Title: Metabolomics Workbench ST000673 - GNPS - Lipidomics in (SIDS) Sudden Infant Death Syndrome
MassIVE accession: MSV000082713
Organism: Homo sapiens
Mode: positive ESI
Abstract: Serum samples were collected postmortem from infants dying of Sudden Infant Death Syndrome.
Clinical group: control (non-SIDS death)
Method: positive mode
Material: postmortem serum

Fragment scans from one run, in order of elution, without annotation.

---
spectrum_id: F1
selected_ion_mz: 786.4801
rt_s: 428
Mz: [86.0981, 124.9996, 184.0724, 184.8556, 184.9617, 185.1674, 524.3704, 784.0860]
rel: [4, 10, 100, 3, 5, 4, 8, 18]

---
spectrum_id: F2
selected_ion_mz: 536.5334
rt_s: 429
Mz: [252.2656, 253.2737, 254.2743, 264.2671, 265.2714, 266.2758, 283.2843, 284.2872, 518.5162, 536.5306]
rel: [2, 3, 2, 20, 37, 17, 5, 4, 9, 100]

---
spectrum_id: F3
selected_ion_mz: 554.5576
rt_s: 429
Mz: [253.2729, 264.2685, 265.2723, 266.2757, 283.2823, 506.5226, 518.5213, 534.5250, 536.5311]
rel: [4, 23, 38, 21, 4, 3, 10, 4, 100]

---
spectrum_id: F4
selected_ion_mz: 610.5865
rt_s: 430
Mz: [59.0633, 264.2674, 283.2692, 327.2523, 369.3501, 449.3585, 575.4905, 592.5706, 593.4955, 610.5878]
rel: [16, 3, 4, 3, 4, 2, 11, 3, 3, 100]

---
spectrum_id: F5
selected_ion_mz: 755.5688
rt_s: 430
Mz: [364.2589, 365.2652, 366.2693, 389.3033, 390.3102, 391.3114, 392.3125, 613.5524, 614.5577, 755.5703]
rel: [2, 5, 3, 4, 11, 9, 5, 3, 27, 100]

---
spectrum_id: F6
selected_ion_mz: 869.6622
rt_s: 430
Mz: [184.0734, 782.5687, 786.5970, 810.5970, 811.6032]
rel: [16, 3, 58, 7, 100]

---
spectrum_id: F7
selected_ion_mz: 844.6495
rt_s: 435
Mz: [184.0734, 659.5953, 664.6174, 665.6284, 682.6331, 786.5981, 827.6813]
rel: [19, 9, 3, 5, 6, 100, 5]

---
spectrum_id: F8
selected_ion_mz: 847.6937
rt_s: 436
Mz: [184.0730, 185.0779, 706.5767, 746.6030, 760.5820, 774.6057, 789.6031, 835.5910]
rel: [100, 5, 4, 7, 46, 3, 10, 4]

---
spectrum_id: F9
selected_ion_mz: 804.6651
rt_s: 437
Mz: [184.0729, 389.3047, 580.5370, 663.5658, 746.6022, 804.6554]
rel: [16, 3, 5, 7, 100, 25]

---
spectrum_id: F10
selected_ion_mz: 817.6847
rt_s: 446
Mz: [184.0740, 634.6077, 758.5164, 758.5988, 759.6376]
rel: [36, 4, 6, 8, 100]

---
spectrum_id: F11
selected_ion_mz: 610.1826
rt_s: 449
Mz: [221.0845, 266.9973, 281.0517, 311.2585, 339.2908, 355.0697, 415.0429, 575.5029, 593.5087, 610.1835]
rel: [8, 9, 9, 14, 14, 40, 4, 26, 5, 100]

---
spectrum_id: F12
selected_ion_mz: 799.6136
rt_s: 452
Mz: [184.0731, 185.0754, 605.5520, 627.5325, 658.5770, 751.5239, 788.6169, 789.6182]
rel: [63, 4, 3, 9, 5, 13, 100, 12]

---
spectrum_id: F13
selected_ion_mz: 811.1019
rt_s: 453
Mz: [184.0733, 605.5516, 627.5311, 628.5355, 751.5265, 752.5278, 788.6179, 793.6586, 811.1079]
rel: [100, 3, 9, 6, 11, 8, 8, 5, 4]

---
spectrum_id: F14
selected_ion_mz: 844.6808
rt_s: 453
Mz: [184.0736, 659.6003, 664.6233, 682.6366, 784.5854, 785.5473, 786.6030]
rel: [13, 5, 14, 30, 3, 7, 100]

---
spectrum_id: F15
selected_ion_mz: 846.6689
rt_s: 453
Mz: [184.0733, 788.6168, 846.6570]
rel: [12, 100, 33]

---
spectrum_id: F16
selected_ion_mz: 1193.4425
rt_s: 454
Mz: [184.0739, 627.5374, 751.5258, 787.6614, 788.6182, 789.6242, 809.6447, 810.6002, 811.6083, 812.6122]
rel: [9, 4, 6, 5, 90, 15, 6, 100, 18, 4]

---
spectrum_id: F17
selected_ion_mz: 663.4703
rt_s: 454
Mz: [383.1417, 439.2043, 495.2666, 551.3282, 607.3911]
rel: [6, 22, 80, 78, 100]

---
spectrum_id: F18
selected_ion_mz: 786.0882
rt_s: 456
Mz: [184.0735]
rel: [100]

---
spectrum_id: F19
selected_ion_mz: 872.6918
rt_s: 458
Mz: [184.0729, 687.6270, 789.6196, 814.6313]
rel: [24, 4, 5, 100]

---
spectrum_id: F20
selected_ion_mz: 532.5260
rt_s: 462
Mz: [89.0584, 115.0222, 133.0895, 143.0146, 151.0958, 329.2142, 333.3040, 515.3446, 515.4163, 532.5315]
rel: [4, 5, 5, 28, 36, 37, 8, 8, 100, 74]

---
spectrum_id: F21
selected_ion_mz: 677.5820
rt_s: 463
Mz: [59.0637, 379.2867, 380.2885, 381.3053, 382.3089, 579.5391, 600.5132, 617.1833, 660.5273, 677.5719]
rel: [13, 7, 7, 3, 3, 14, 7, 19, 3, 100]

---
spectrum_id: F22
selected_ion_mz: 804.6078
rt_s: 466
Mz: [184.0732, 335.3298, 385.2736, 420.3239, 508.2809, 621.4863, 663.5700, 745.4814, 746.6033, 786.5831]
rel: [10, 4, 100, 55, 8, 4, 31, 5, 11, 6]

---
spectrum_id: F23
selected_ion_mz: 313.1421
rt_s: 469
Mz: [91.0556, 149.0235, 205.0851, 239.0677]
rel: [70, 100, 24, 5]

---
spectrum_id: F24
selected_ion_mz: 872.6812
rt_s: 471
Mz: [184.0728, 813.6867, 814.6089, 814.6837]
rel: [19, 6, 4, 100]

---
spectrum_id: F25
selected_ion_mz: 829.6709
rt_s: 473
Mz: [184.0728, 185.0744, 649.6318, 666.6198, 667.6417, 771.5927, 813.6849, 822.6631, 826.9942, 829.6752]
rel: [16, 1, 10, 2, 13, 4, 5, 1, 1, 100]

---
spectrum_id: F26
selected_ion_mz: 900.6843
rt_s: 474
Mz: [184.0730, 813.6817, 842.6515, 900.6809]
rel: [20, 79, 3, 100]

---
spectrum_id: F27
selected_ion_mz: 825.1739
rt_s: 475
Mz: [184.0732, 185.0758, 652.6042, 653.6058, 776.5920, 777.5973, 813.6834, 814.6871, 815.6772, 825.1757]
rel: [61, 6, 12, 10, 25, 26, 100, 99, 6, 33]

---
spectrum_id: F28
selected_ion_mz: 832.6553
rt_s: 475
Mz: [184.0734, 361.2731, 472.3536, 612.6099, 649.5074, 773.4962, 774.6384, 803.1210, 815.6848, 832.6553]
rel: [6, 4, 4, 3, 4, 4, 18, 5, 2, 100]

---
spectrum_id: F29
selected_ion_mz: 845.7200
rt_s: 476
Mz: [184.0728, 787.6663, 845.7153]
rel: [18, 100, 25]

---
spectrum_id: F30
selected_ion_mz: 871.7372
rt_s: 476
Mz: [184.0731, 813.6830, 871.7359]
rel: [16, 100, 15]

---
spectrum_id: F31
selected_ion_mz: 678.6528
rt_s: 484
Mz: [261.2210, 379.2850, 381.3013, 383.3169, 461.3643, 489.3953, 517.4261, 601.5203, 643.5291, 661.5417]
rel: [12, 8, 9, 100, 49, 82, 48, 6, 10, 23]

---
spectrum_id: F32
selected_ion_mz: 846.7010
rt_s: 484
Mz: [184.0734, 661.6144, 663.5682, 787.5618, 788.6459]
rel: [13, 3, 4, 20, 100]

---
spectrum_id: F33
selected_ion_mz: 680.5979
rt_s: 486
Mz: [383.3148, 384.3207, 385.3196, 462.3649, 463.3704, 518.4280, 519.4308, 607.3920, 663.4516, 663.5464]
rel: [56, 99, 75, 60, 86, 37, 91, 26, 100, 35]

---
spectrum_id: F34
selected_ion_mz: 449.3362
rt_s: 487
Mz: [59.0636, 368.3377, 419.3326, 449.3393]
rel: [90, 7, 11, 100]

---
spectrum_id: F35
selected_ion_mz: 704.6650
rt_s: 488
Mz: [59.0640, 184.0730, 185.0760, 262.2567, 369.3515, 628.5818, 687.5553, 704.6652]
rel: [8, 24, 4, 1, 2, 1, 2, 100]

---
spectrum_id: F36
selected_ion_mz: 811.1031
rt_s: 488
Mz: [184.0738, 627.5899, 628.5548, 628.6011, 750.5756, 751.5428, 751.5790, 752.5266, 752.5853, 808.5716]
rel: [100, 32, 9, 25, 13, 9, 37, 13, 54, 15]

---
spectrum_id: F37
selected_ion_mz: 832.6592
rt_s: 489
Mz: [184.0717, 612.6099, 649.5137, 652.6483, 669.6576, 670.6609, 773.5101, 774.6423, 797.6675, 832.6714]
rel: [7, 2, 8, 6, 3, 11, 10, 12, 4, 100]

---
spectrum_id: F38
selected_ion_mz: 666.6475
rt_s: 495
Mz: [59.0633, 341.3056, 342.3106, 364.2913, 369.3344, 630.6121, 631.5589, 648.6317, 649.5620, 666.6436]
rel: [7, 5, 7, 6, 6, 5, 32, 22, 17, 100]

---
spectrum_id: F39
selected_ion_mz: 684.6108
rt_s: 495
Mz: [74.0988, 165.0977, 263.1673, 369.3484, 397.3014, 428.3507, 666.6296, 684.6148]
rel: [23, 1, 2, 4, 1, 1, 1, 100]

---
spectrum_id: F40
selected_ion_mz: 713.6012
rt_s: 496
Mz: [60.0461, 86.0636, 100.1142, 101.1099, 102.1029, 102.1284, 103.0884, 103.1305, 696.6027]
rel: [4, 6, 12, 37, 5, 63, 100, 5, 33]

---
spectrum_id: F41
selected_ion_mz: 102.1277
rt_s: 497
Mz: [58.0689, 60.0484, 60.0845, 72.0832, 74.0988, 102.1293]
rel: [19, 72, 17, 5, 13, 100]

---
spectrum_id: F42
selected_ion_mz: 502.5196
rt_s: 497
Mz: [89.0617, 107.0691, 289.2753, 303.2862, 315.1809, 369.3451, 485.3025, 485.3569, 485.4879, 502.5193]
rel: [16, 44, 24, 26, 5, 21, 6, 3, 22, 100]

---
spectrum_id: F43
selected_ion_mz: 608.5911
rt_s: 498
Mz: [236.2367, 254.2506, 534.5234, 572.5885, 573.5566, 590.5890, 608.5989]
rel: [32, 6, 3, 7, 4, 100, 25]

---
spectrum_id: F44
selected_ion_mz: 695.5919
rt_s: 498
Mz: [59.0640, 580.5376, 695.5928]
rel: [34, 15, 100]

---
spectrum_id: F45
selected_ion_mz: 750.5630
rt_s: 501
Mz: [88.0779, 88.1134, 184.0733, 491.4149, 750.5583]
rel: [4, 86, 3, 4, 100]

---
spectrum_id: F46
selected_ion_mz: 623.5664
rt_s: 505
Mz: [252.2680, 264.2683, 265.2719, 282.2785, 283.2830, 575.5933, 587.5934, 605.6043]
rel: [3, 32, 28, 5, 4, 3, 13, 100]

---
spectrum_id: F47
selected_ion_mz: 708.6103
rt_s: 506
Mz: [59.0628, 60.0644, 264.2689, 265.2706, 613.6031, 631.6190, 632.6137, 632.6386, 649.6277, 708.6110]
rel: [14, 2, 9, 4, 2, 32, 3, 2, 15, 100]

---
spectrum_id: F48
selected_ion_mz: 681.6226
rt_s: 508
Mz: [59.0640, 381.3000, 383.3159, 384.3190, 463.3802, 464.3814, 492.4131, 519.4408, 520.4435, 664.4562]
rel: [8, 6, 59, 91, 43, 100, 12, 20, 83, 11]

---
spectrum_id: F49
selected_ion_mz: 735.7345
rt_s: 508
Mz: [88.1128, 184.0721, 185.0771, 264.2673, 282.2807, 339.2923, 612.6108, 630.6130, 648.6290, 735.7304]
rel: [21, 17, 3, 5, 3, 2, 2, 21, 10, 100]

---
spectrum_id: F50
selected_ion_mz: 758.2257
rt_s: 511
Mz: [184.0725, 207.0302, 221.0840, 281.0496, 341.0176, 355.0669, 415.0349, 429.0858, 503.1067, 758.2194]
rel: [13, 2, 3, 14, 7, 5, 5, 9, 12, 100]

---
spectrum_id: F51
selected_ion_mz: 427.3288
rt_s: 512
Mz: [162.9464, 184.0676, 222.0214, 264.2676, 295.2094, 308.1783, 410.4015, 412.3252, 418.3208, 427.3275]
rel: [19, 4, 7, 13, 3, 1, 1, 1, 17, 100]

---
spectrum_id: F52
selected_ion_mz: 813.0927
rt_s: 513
Mz: [184.0730, 751.5796, 778.5812, 786.6025, 787.6439, 788.6364, 809.5845, 809.6638, 810.5849, 810.6426]
rel: [100, 9, 8, 5, 12, 6, 12, 7, 11, 6]

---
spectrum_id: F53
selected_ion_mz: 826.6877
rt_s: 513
Mz: [184.0725, 264.2683, 646.6496, 654.6152, 778.6044, 808.7011, 815.6998, 816.6995]
rel: [31, 4, 9, 11, 27, 21, 100, 11]

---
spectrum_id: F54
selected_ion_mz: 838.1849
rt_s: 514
Mz: [654.6163, 655.6188, 778.6077, 779.6120, 838.1805]
rel: [68, 43, 100, 85, 23]

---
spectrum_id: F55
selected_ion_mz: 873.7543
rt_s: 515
Mz: [184.0730, 815.6981]
rel: [16, 100]

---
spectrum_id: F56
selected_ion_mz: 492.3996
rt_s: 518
Mz: [101.1188, 102.1293, 251.0467, 279.1627, 307.1088, 363.1749, 419.2374, 475.2949, 475.3358, 492.4026]
rel: [3, 100, 9, 4, 19, 41, 35, 65, 3, 52]

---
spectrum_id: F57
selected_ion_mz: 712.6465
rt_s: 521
Mz: [74.0989, 710.3340, 710.3603, 712.6421]
rel: [18, 1, 1, 100]

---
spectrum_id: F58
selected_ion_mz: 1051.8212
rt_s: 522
Mz: [413.2657, 627.5480, 661.5358, 1034.8044, 1051.8132]
rel: [30, 4, 100, 5, 60]

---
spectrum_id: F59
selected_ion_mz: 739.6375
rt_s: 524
Mz: [59.0633, 74.0985, 75.1016, 100.1123, 101.1088]
rel: [8, 100, 10, 13, 7]

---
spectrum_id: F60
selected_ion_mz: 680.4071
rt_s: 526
Mz: [370.3539, 383.3136, 439.2053, 463.3736, 495.2683, 519.4467, 551.3217, 607.3961, 645.5782, 663.4514]
rel: [6, 16, 5, 15, 16, 11, 24, 33, 6, 100]
